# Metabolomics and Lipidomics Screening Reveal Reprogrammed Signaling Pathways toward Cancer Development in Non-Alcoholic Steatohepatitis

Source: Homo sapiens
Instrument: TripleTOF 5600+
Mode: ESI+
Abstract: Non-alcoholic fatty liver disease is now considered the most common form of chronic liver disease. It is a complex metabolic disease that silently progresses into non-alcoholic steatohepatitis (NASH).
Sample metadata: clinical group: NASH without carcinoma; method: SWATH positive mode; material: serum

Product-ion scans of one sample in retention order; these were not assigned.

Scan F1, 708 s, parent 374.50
**> 10 %** 149.0235 / 199.9254 / 267.0028 / 281.0503 / 337.1131 / 341.0958 / 343.2487 / 353.1037 / 353.2835 / 355.0718 / 356.0695 / 357.0739 / 367.1734 / 371.0948

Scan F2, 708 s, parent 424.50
**> 10 %** 112.8948 / 185.1184 / 207.0306 / 221.0828 / 295.1016 / 321.2602 / 339.2693 / 401.2601 / 409.1850 / 413.2394 / 414.2975 / 415.3054 / 416.2978
**≤ 10 %** 253.1417

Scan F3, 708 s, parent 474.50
**> 10 %** 147.0669 / 221.0854 / 341.0195 / 342.0135 / 343.0193 / 369.1265 / 429.0920 / 430.0862 / 445.1171 / 446.1226 / 453.2101 / 459.1674 / 460.1585 / 464.2225

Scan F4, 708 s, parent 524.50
**> 10 %** 221.0847 / 281.0531 / 282.0518 / 283.0508 / 326.9702 / 414.3008 / 415.0392 / 503.1117 / 504.1100 / 516.1752 / 517.2731 / 519.1426 / 519.2182 / 521.1414

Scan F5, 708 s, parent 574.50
**> 10 %** 197.0826 / 204.0900 / 414.3158 / 470.2811 / 551.2399 / 553.2183 / 555.2610 / 557.2507 / 560.2675 / 560.3921 / 563.1989 / 565.2878 / 571.2440 / 572.2789

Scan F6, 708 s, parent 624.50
**> 10 %** 221.0825 / 355.0674 / 356.0692 / 357.0656 / 414.2998 / 415.3071 / 610.1843 / 611.1763 / 612.1783 / 613.1747 / 613.3565 / 618.3617 / 619.4863 / 621.2626

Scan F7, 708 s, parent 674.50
**> 10 %** 221.0855 / 333.1469 / 341.0190 / 355.0731 / 430.0851 / 651.3182 / 653.3192 / 657.2374 / 665.2535 / 666.3502 / 667.3336 / 668.2941 / 671.2913 / 672.3660

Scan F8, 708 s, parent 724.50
**> 10 %** 515.1083 / 690.3247 / 701.3654 / 705.2334 / 705.3867 / 706.3884 / 707.1352 / 709.3317 / 711.3442 / 715.2939 / 718.4296 / 721.2245 / 722.2198 / 722.3958

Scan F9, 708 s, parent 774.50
**> 10 %** 274.0903 / 503.0996 / 751.4083 / 752.3300 / 752.4435 / 755.3791 / 755.7582 / 756.3969 / 758.2235 / 758.5627 / 759.2203 / 760.2076 / 767.3598 / 771.3517

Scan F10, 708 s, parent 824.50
**> 10 %** 187.1077 / 274.0919 / 328.2312 / 343.2104 / 344.2072 / 801.4371 / 802.4271 / 809.6921 / 809.9381 / 812.3928 / 813.3887 / 814.4545 / 815.3208 / 820.4644

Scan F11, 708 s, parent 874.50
**> 10 %** 186.0756 / 204.0864 / 274.0939 / 292.1024 / 850.5153 / 854.8141 / 857.3760 / 857.5085 / 858.1005 / 859.4305 / 860.4699 / 861.0626 / 861.4719 / 868.3372

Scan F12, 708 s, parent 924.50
**> 10 %** 186.0735 / 204.0868 / 274.0907 / 292.1008 / 366.1380 / 904.6267 / 906.5716 / 909.2538 / 919.7795 / 919.9268 / 920.0696 / 920.3850 / 922.4894

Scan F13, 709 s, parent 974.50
**> 10 %** 204.0865 / 274.0926 / 292.1002 / 953.8063 / 953.9415 / 954.0930 / 954.2303 / 954.3754 / 959.5196 / 959.6595 / 959.8046 / 959.9478 / 960.0899 / 971.3932

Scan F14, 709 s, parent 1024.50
**> 10 %** 204.0893 / 274.0948 / 292.1064 / 343.2096 / 366.1467 / 1005.7255 / 1006.5961 / 1006.8355 / 1007.5449 / 1009.5643 / 1009.9993 / 1015.6105 / 1022.4996 / 1024.5074

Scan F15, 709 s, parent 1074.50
**> 10 %** 204.0863 / 274.0941 / 292.1043 / 1052.0679 / 1052.1746 / 1052.2952 / 1052.3951 / 1052.5140 / 1056.6202 / 1056.7372 / 1056.8516 / 1056.9523 / 1058.5552 / 1067.5182

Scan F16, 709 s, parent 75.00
**> 10 %** 59.0483 / 60.0511 / 69.0422
**≤ 10 %** 51.0228 / 53.0000 / 60.0779 / 61.0408 / 70.0620 / 72.0430

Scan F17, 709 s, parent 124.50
**> 10 %** 58.0645 / 59.0487 / 59.0712 / 65.0385 / 72.0798 / 73.0640 / 77.0379 / 108.0809 / 109.0122 / 114.0855 / 118.0852 / 121.0289 / 121.0823 / 122.0985

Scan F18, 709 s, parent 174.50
**> 10 %** 84.9587 / 93.0651 / 96.9497 / 114.9599 / 119.0821 / 121.0276 / 135.0417 / 135.1074 / 142.9909 / 149.0207 / 157.0930 / 162.1143 / 163.0388 / 171.0197

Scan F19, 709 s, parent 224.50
**> 10 %** 121.0650 / 148.0551 / 149.0258 / 158.0270 / 159.0663 / 165.0564 / 177.1236 / 185.1085 / 203.1482 / 205.1605 / 206.1628 / 209.1473 / 219.1774 / 220.1839

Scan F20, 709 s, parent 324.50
**> 10 %** 85.0276 / 215.1168 / 227.1172 / 255.1115 / 269.1249 / 283.1056 / 284.1153 / 287.1353 / 297.1325 / 301.1360 / 304.2296 / 314.2324 / 315.1303 / 315.2346

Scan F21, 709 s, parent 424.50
**> 10 %** 339.2691 / 409.1751 / 412.2086 / 414.2996 / 415.3039
**≤ 10 %** 112.8960 / 147.0628 / 221.0832 / 229.1561 / 295.1082 / 321.2509 / 407.1853 / 411.1680 / 419.3105

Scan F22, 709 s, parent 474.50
**> 10 %** 147.0645 / 207.0291 / 221.0815 / 281.0548 / 295.1047 / 341.0208 / 342.0163 / 369.1239 / 429.0890 / 430.0936 / 445.1145 / 446.1219 / 448.1190 / 464.2186

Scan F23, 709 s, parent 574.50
**> 10 %** 197.0807 / 204.0875 / 379.2205 / 470.2615 / 551.2418 / 552.2053 / 555.2586 / 557.3425 / 558.4600 / 561.1917 / 561.2748 / 566.3024 / 569.2225 / 572.2798

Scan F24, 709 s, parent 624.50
**> 10 %** 355.0659 / 356.0691 / 414.2966 / 415.3005 / 608.3409 / 609.3154 / 610.1791 / 611.1799 / 612.1801 / 613.3550 / 616.3384 / 617.4595 / 618.3610 / 619.4852

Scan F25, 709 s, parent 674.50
**> 10 %** 341.0219 / 355.0710 / 429.0909 / 430.0902 / 464.2897 / 480.2807 / 647.2078 / 651.3132 / 657.2366 / 665.8501 / 667.2880 / 667.3576 / 671.3001 / 672.2712

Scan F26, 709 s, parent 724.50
**> 10 %** 515.1085 / 700.3112 / 703.2199 / 705.2502 / 707.3294 / 711.3580 / 713.3638 / 714.4200 / 715.2990 / 719.2358 / 720.3903 / 721.2139 / 721.3694 / 722.2213

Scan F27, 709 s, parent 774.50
**> 10 %** 274.0960 / 503.1059 / 751.1915 / 751.4169 / 751.6350 / 753.2687 / 755.3720 / 756.4239 / 757.4141 / 758.2306 / 760.2192 / 760.4246 / 761.2220 / 765.0648

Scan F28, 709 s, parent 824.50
**> 10 %** 274.0893 / 292.0982 / 343.2093 / 427.2897 / 801.3900 / 804.9408 / 809.8197 / 810.1929 / 810.3099 / 815.0727 / 815.1978 / 815.3224 / 815.4462 / 821.0453

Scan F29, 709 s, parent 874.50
**> 10 %** 204.0857 / 217.0853 / 274.0927 / 292.1039 / 850.4427 / 854.1792 / 854.4208 / 854.9618 / 856.5369 / 860.8694 / 861.0590 / 861.4233 / 864.7797 / 871.4003

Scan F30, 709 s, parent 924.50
**> 10 %** 186.0766 / 204.0875 / 217.0814 / 274.0917 / 275.0992 / 292.1031 / 366.1425 / 906.2224 / 919.7787 / 920.0608 / 920.1983 / 921.9776

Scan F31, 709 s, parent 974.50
**> 10 %** 274.0920 / 292.1046 / 953.6570 / 953.8000 / 953.9472 / 954.0880 / 954.3725 / 959.5358 / 959.6613 / 959.8137 / 959.9561 / 960.0947 / 965.5137 / 965.6685

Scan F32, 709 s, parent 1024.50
**> 10 %** 186.0776 / 204.0883 / 274.0944 / 292.1060 / 343.2108 / 366.1416 / 1006.0579 / 1012.9343 / 1015.3871 / 1018.6191 / 1019.8369 / 1020.2610 / 1020.8066 / 1024.4893

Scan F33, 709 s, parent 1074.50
**> 10 %** 204.0858 / 274.0902 / 292.1021 / 1051.9530 / 1052.0641 / 1052.1710 / 1052.2850 / 1052.3972 / 1052.5029 / 1056.5033 / 1056.7329 / 1056.8466 / 1057.0695 / 1058.5424

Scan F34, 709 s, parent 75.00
**> 10 %** 56.0484 / 59.0491 / 61.0318 / 69.0446
**≤ 10 %** 53.0005 / 53.0390 / 60.0542 / 60.0793

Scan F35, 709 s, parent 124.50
**> 10 %** 58.0639 / 59.0480 / 59.0715 / 65.0377 / 72.0810 / 73.0647 / 77.0374 / 81.0698 / 93.0499 / 103.0546 / 109.0117 / 114.0870 / 118.0845 / 121.0259

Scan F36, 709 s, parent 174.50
**> 10 %** 69.0695 / 96.9492 / 107.0497 / 114.9604 / 121.0305 / 135.0431 / 142.0670 / 142.9932 / 149.0228 / 150.0262 / 162.1110 / 163.0357 / 170.0938 / 171.0231

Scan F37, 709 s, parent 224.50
**> 10 %** 73.0653 / 111.1199 / 141.0038 / 149.0239 / 159.0683 / 165.0682 / 177.0573 / 187.0937 / 204.1331 / 205.1604 / 206.1639 / 207.1690 / 219.1747 / 220.1797

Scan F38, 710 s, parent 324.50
**> 10 %** 215.1181 / 227.1187 / 240.0871 / 241.0958 / 255.1119 / 269.1269 / 272.1178 / 283.1067 / 287.1368 / 297.1207 / 305.1519 / 314.2337 / 315.1325 / 317.1107

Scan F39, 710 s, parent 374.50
**> 10 %** 129.0517 / 149.0234 / 266.9981 / 279.1638 / 337.1212 / 353.0986 / 353.2356 / 355.0708 / 355.2660 / 356.0690 / 357.0625 / 365.1610 / 367.1966 / 371.0993

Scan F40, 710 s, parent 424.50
**> 10 %** 408.1867 / 409.1899 / 413.2343 / 414.3022 / 415.3065
**≤ 10 %** 207.0324 / 215.1808 / 295.1037 / 313.0895 / 321.2555 / 339.2685 / 406.0948 / 406.2957 / 418.1585

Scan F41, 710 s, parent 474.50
**> 10 %** 207.0359 / 221.0843 / 281.0536 / 295.1080 / 341.0219 / 342.0157 / 369.1289 / 429.0905 / 430.0943 / 445.1169 / 446.1238 / 447.1181 / 453.2049 / 459.1729

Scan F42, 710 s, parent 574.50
**> 10 %** 197.0826 / 204.0868 / 401.1971 / 551.2272 / 555.2548 / 556.2714 / 557.2623 / 558.2549 / 561.3125 / 562.1831 / 563.2878 / 563.4307 / 567.2753 / 572.2814

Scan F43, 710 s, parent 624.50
**> 10 %** 221.0848 / 355.0676 / 356.0697 / 357.0669 / 414.2955 / 415.3066 / 608.3359 / 610.1801 / 611.1827 / 612.1913 / 613.3575 / 616.3503 / 617.4561 / 618.3539

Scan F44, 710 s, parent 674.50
**> 10 %** 333.1462 / 341.0212 / 429.0862 / 629.2021 / 647.2384 / 651.3209 / 652.3141 / 657.2334 / 662.3661 / 665.3220 / 666.3553 / 666.8592 / 667.3379 / 668.2658

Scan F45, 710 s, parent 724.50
**> 10 %** 668.2929 / 670.3843 / 698.7867 / 702.3896 / 705.3454 / 709.4131 / 710.3392 / 711.3533 / 712.3058 / 712.3681 / 713.3827 / 715.3105 / 716.4203 / 721.2056

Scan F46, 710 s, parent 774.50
**> 10 %** 274.0919 / 751.2924 / 751.4407 / 755.3829 / 755.9778 / 756.2888 / 756.4019 / 758.2155 / 758.5750 / 758.8478 / 759.2258 / 760.2094 / 760.5727 / 761.2276

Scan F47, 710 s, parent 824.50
**> 10 %** 274.0910 / 343.2055 / 805.0727 / 809.8105 / 810.0641 / 810.1941 / 815.0685 / 815.1948 / 815.3141 / 820.4521 / 821.9365

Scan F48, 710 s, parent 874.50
**> 10 %** 186.0750 / 189.0886 / 204.0844 / 217.0815 / 274.0885 / 292.1010 / 366.1390 / 834.4360 / 838.4226 / 851.0897 / 857.3391 / 858.5626 / 861.3098 / 867.7002

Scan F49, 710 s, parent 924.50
**> 10 %** 186.0778 / 204.0865 / 217.0831 / 274.0949 / 292.1031 / 366.1418 / 810.4396 / 902.1257 / 911.4789 / 919.4984 / 919.6332 / 919.7820 / 919.9312 / 920.0699

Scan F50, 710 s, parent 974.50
**> 10 %** 204.0832 / 274.0927 / 292.1040 / 953.6680 / 953.8054 / 953.9500 / 954.0908 / 954.2305 / 954.3792 / 959.5233 / 959.6682 / 959.8154 / 959.9548 / 960.0892

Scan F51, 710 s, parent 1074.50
**> 10 %** 204.0876 / 274.0928 / 292.1040 / 1052.0693 / 1052.1819 / 1052.2826 / 1052.3977 / 1052.5073 / 1056.6259 / 1056.7388 / 1056.8456 / 1056.9642 / 1058.5428 / 1072.5522

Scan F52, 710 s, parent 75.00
**> 10 %** 53.0016 / 59.0489 / 61.0321 / 69.0437
**≤ 10 %** 60.0538 / 60.0790 / 71.0521 / 72.0791

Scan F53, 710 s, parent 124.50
**> 10 %** 55.0550 / 58.0666 / 59.0498 / 59.0734 / 65.0396 / 67.0557 / 72.0820 / 73.0646 / 77.0409 / 79.0551 / 91.0564 / 118.0870 / 120.0813 / 121.0308

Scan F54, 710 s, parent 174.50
**> 10 %** 96.9518 / 105.0705 / 114.9614 / 129.0703 / 135.0454 / 142.9934 / 149.0240 / 152.1440 / 153.0694 / 157.0776 / 163.0398 / 170.0994 / 171.0266 / 172.1052

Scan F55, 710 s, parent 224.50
**> 10 %** 69.0697 / 129.0688 / 141.0014 / 149.0227 / 151.1067 / 159.0643 / 165.0551 / 203.0648 / 205.1589 / 206.1681 / 209.1153 / 219.1731 / 220.1836 / 221.1864

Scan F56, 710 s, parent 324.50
**> 10 %** 112.8948 / 215.1161 / 227.1201 / 241.0930 / 255.1117 / 283.1069 / 287.1367 / 297.1226 / 301.1393 / 303.1525 / 312.2191 / 314.2284 / 315.1303 / 317.1162

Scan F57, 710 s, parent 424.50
**> 10 %** 185.1240 / 295.1044 / 409.1938 / 410.1999 / 414.3024 / 415.3104 / 421.2513
**≤ 10 %** 207.0330 / 339.2771 / 341.0219 / 385.1733 / 412.2890 / 413.2349 / 416.3119

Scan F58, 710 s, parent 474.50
**> 10 %** 147.0667 / 207.0304 / 221.0835 / 281.0518 / 295.1043 / 341.0210 / 342.0187 / 369.1251 / 429.0921 / 430.0891 / 445.1214 / 446.1252 / 447.1282 / 453.2049

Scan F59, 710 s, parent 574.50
**> 10 %** 197.0788 / 204.0845 / 553.2258 / 553.3029 / 555.2487 / 556.2943 / 557.2574 / 559.4697 / 561.2764 / 564.3931 / 565.2958 / 569.2540 / 571.2303 / 572.2767

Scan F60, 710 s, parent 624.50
**> 10 %** 221.0856 / 281.0517 / 355.0705 / 356.0740 / 414.3000 / 415.3105 / 610.1826 / 611.1843 / 612.1914 / 616.3467 / 617.4720 / 618.3674 / 619.2645 / 619.3679

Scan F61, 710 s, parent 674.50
**> 10 %** 429.0888 / 461.1599 / 529.2126 / 651.3207 / 652.3728 / 655.3651 / 656.3289 / 661.2844 / 663.3154 / 666.2744 / 666.3632 / 667.3325 / 668.3555 / 672.3817

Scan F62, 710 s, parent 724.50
**> 10 %** 274.0946 / 515.1084 / 709.3284 / 710.3190 / 711.3409 / 713.3858 / 715.2837 / 716.3277 / 717.4143 / 719.2623 / 719.3519 / 721.2160 / 722.2195 / 722.4468

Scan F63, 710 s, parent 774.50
**> 10 %** 274.0922 / 751.3052 / 755.3817 / 756.3890 / 758.2286 / 758.5678 / 759.2202 / 760.2166 / 760.6180 / 761.3986 / 762.3964 / 768.5042 / 769.3157 / 769.3860

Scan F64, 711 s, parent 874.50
**> 10 %** 186.0755 / 204.0874 / 217.0841 / 274.0931 / 275.1036 / 292.1042 / 838.4469 / 853.3026 / 855.4348 / 857.4446 / 860.2201 / 861.0857 / 861.2694 / 866.4218

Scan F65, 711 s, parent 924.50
**> 10 %** 186.0759 / 204.0871 / 217.0807 / 274.0928 / 292.1040 / 366.1403 / 838.4373 / 901.5506 / 903.8420 / 906.2603 / 919.3526 / 919.6489 / 919.7939 / 920.0682

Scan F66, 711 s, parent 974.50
**> 10 %** 204.0847 / 274.0912 / 292.1018 / 953.6688 / 953.8005 / 953.9453 / 954.0888 / 954.2316 / 954.3782 / 959.6641 / 959.8116 / 959.9485 / 960.0923 / 960.2375

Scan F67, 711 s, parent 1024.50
**> 10 %** 204.0833 / 274.0931 / 292.1009 / 343.2076 / 937.4769 / 1000.4802 / 1002.9699 / 1004.0348 / 1007.0391 / 1012.7128 / 1016.1182 / 1020.6830 / 1022.2097 / 1022.9860

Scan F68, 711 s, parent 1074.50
**> 10 %** 204.0866 / 274.0918 / 292.1021 / 366.1352 / 1052.0629 / 1052.1725 / 1052.2899 / 1052.4053 / 1052.5135 / 1056.5079 / 1056.6261 / 1056.7308 / 1056.8479 / 1057.0658

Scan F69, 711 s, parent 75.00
**> 10 %** 53.0038 / 53.0399 / 59.0503 / 61.0297 / 69.0442 / 70.0656
**≤ 10 %** 51.0264 / 57.0590 / 58.0663 / 60.0821 / 64.0001 / 65.0380 / 66.0441 / 72.0809

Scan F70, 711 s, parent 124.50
**> 10 %** 58.0656 / 59.0504 / 59.0729 / 65.0393 / 70.0660 / 72.0819 / 77.0387 / 105.0699 / 106.0673 / 108.0804 / 117.0645 / 118.0874 / 121.0313
**≤ 10 %** 122.0940

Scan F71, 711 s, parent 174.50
**> 10 %** 84.9611 / 96.9517 / 114.9623 / 120.0788 / 133.0657 / 135.0468 / 142.9929 / 149.0240 / 150.0267 / 162.1152 / 163.0422 / 163.1270 / 170.0961 / 171.0260

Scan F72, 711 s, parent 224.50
**> 10 %** 93.0699 / 129.0688 / 149.0234 / 157.0998 / 159.0640 / 177.0574 / 205.1567 / 206.1613 / 207.1592 / 209.1584 / 217.1043 / 219.1774 / 220.1804 / 222.1066

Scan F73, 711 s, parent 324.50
**> 10 %** 112.8944 / 215.1184 / 227.1172 / 241.0971 / 255.1130 / 269.1342 / 270.1188 / 287.1389 / 301.1412 / 314.2370 / 315.1342 / 317.1151 / 318.1199 / 321.1309

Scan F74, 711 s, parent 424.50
**> 10 %** 133.0866 / 237.1562 / 321.2504 / 339.2650 / 368.2725 / 409.1898 / 414.3010 / 415.3049
**≤ 10 %** 112.8951 / 149.0222 / 207.0338 / 215.1700 / 295.1000 / 410.1859

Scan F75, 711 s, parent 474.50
**> 10 %** 147.0641 / 207.0319 / 221.0829 / 281.0512 / 341.0160 / 342.0186 / 343.0133 / 369.1216 / 429.0892 / 430.0870 / 445.1168 / 446.1259 / 447.1212 / 465.2058

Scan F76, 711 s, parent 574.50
**> 10 %** 186.0725 / 204.0870 / 395.1549 / 411.1219 / 552.2459 / 553.2372 / 555.2610 / 558.3043 / 561.2739 / 563.3021 / 569.2941 / 569.3588 / 571.2607 / 572.2889

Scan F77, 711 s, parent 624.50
**> 10 %** 221.0847 / 355.0683 / 356.0739 / 414.3007 / 415.3064 / 607.2574 / 609.3386 / 610.1843 / 611.1849 / 612.1849 / 613.1843 / 615.4186 / 618.3643 / 619.3713

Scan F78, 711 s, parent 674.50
**> 10 %** 341.0175 / 429.0869 / 430.0950 / 651.3154 / 653.3108 / 657.2369 / 660.3574 / 662.2982 / 665.3252 / 667.3437 / 667.9534 / 668.3648 / 671.3278 / 672.2697

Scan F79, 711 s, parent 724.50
**> 10 %** 274.0934 / 499.1014 / 515.1104 / 707.4415 / 711.3633 / 713.2903 / 714.2855 / 715.3453 / 715.8225 / 720.3006 / 720.3925 / 721.2087 / 721.3256 / 722.2286

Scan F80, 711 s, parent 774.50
**> 10 %** 274.0898 / 751.1858 / 751.2947 / 751.4131 / 751.6312 / 754.3870 / 755.3784 / 758.2307 / 758.5605 / 759.2155 / 759.3615 / 760.2922 / 761.4038 / 763.2135

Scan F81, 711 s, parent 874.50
**> 10 %** 161.0915 / 186.0759 / 204.0881 / 217.0806 / 274.0947 / 292.1048 / 767.3571 / 854.9692 / 855.2045 / 855.3468 / 861.4677 / 864.9370 / 869.0108 / 870.3414

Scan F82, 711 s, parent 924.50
**> 10 %** 204.0842 / 217.0809 / 274.0892 / 292.1008 / 905.4747 / 907.2770 / 912.4846 / 914.4565 / 919.4944 / 919.6412 / 919.7859 / 919.9160 / 920.0698 / 921.4495

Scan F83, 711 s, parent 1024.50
**> 10 %** 204.0871 / 274.0931 / 292.1038 / 343.2096 / 1001.4393 / 1006.1172 / 1008.2742 / 1012.1511 / 1014.9369 / 1016.2263 / 1019.3831 / 1021.3261 / 1021.5336 / 1022.5688

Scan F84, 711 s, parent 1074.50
**> 10 %** 186.0772 / 204.0865 / 274.0940 / 292.1061 / 1052.0798 / 1052.1754 / 1052.2931 / 1052.4045 / 1052.5133 / 1052.6305 / 1056.5070 / 1056.6157 / 1056.7432 / 1056.8450

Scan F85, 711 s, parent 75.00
**> 10 %** 59.0493 / 61.0379 / 69.0458
**≤ 10 %** 52.0332 / 53.0036 / 53.0399 / 55.0534 / 58.0296 / 60.0484 / 61.0273 / 65.0392 / 70.0675 / 72.0820 / 73.0658

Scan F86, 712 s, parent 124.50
**> 10 %** 58.0641 / 59.0489 / 59.0723 / 60.0438 / 61.0310 / 65.0381 / 72.0814 / 73.0666 / 80.0469 / 108.0788 / 114.0936 / 118.0872 / 121.0297 / 122.0925

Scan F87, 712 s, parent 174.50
**> 10 %** 77.0369 / 96.9495 / 114.9589 / 130.0624 / 132.0850 / 135.0405 / 135.1070 / 142.9895 / 149.0199 / 162.1116 / 163.0383 / 163.1259 / 170.0917 / 171.0204

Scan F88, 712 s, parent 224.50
**> 10 %** 111.1148 / 147.1176 / 149.0220 / 155.0668 / 159.0627 / 165.0547 / 177.1258 / 179.0903 / 203.1394 / 205.1597 / 212.1329 / 217.1060 / 219.1736 / 220.1779

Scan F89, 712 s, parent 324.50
**> 10 %** 112.8948 / 201.0553 / 215.1179 / 227.1195 / 241.1013 / 255.1146 / 275.2028 / 283.1092 / 293.2150 / 297.1222 / 301.1501 / 314.2326 / 315.1309 / 317.1201

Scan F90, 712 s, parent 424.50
**> 10 %** 217.1483 / 221.0848 / 237.1487 / 295.1056 / 339.2700 / 414.1607 / 414.2998 / 415.3016 / 416.3039 / 417.2072 / 421.2577
**≤ 10 %** 207.0321 / 321.2549 / 415.2364

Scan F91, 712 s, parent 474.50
**> 10 %** 147.0646 / 207.0324 / 221.0828 / 295.1019 / 341.0148 / 342.0197 / 369.1240 / 429.0862 / 430.0869 / 445.1203 / 446.1295 / 447.1153 / 453.2062 / 462.1633
